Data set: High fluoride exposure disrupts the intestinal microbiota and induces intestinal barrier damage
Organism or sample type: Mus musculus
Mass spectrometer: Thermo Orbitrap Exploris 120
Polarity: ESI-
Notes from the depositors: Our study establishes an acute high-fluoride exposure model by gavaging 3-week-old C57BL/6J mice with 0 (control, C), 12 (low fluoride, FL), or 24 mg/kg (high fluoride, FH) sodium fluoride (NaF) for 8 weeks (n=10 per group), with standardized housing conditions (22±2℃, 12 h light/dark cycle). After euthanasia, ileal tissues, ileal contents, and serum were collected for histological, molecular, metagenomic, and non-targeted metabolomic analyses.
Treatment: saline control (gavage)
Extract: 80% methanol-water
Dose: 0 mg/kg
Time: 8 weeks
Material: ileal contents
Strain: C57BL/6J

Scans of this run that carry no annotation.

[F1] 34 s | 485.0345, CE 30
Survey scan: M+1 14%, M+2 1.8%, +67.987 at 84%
Product m/z,rel. int.
112.9854,999
145.0980,172
180.9728,107
213.0853,767
248.9590,18
281.0728,33

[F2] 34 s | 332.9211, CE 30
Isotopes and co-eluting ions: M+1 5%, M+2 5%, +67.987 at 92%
Product m/z,rel. int.
112.9854,999
180.9725,31

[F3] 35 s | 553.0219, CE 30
Product m/z,rel. int.
112.9854,999
145.0979,32
180.9727,217
213.0852,369
248.9600,125
281.0725,33

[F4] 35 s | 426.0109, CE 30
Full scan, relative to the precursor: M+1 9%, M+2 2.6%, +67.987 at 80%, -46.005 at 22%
Product m/z,rel. int.
112.9855,85
154.0619,634
176.0438,232
222.0500,335
244.0311,999
245.0321,12
312.0183,81

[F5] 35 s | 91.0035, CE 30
Product m/z,rel. int.
44.9981,999

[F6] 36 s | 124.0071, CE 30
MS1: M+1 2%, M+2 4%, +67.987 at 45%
Product m/z,rel. int.
79.9572,71
124.0068,999

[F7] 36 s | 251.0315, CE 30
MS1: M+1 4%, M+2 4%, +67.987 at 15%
Product m/z,rel. int.
104.0351,63
124.0071,999
126.0026,65
251.0316,23

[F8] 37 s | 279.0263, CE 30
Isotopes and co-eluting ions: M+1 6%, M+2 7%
Product m/z,rel. int.
88.0403,42
115.0034,20
124.0072,168
132.0300,999

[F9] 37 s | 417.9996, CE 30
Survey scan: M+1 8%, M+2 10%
Product m/z,rel. int.
124.0071,999
271.0034,355

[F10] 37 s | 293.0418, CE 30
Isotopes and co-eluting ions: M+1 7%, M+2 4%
Product m/z,rel. int.
102.0559,43
124.0071,607
128.0351,97
146.0455,999
293.0418,23

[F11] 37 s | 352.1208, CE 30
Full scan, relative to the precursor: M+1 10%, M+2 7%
Product m/z,rel. int.
124.0071,999

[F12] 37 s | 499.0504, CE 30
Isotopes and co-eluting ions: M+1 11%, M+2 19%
Product m/z,rel. int.
124.0071,999
249.0215,238
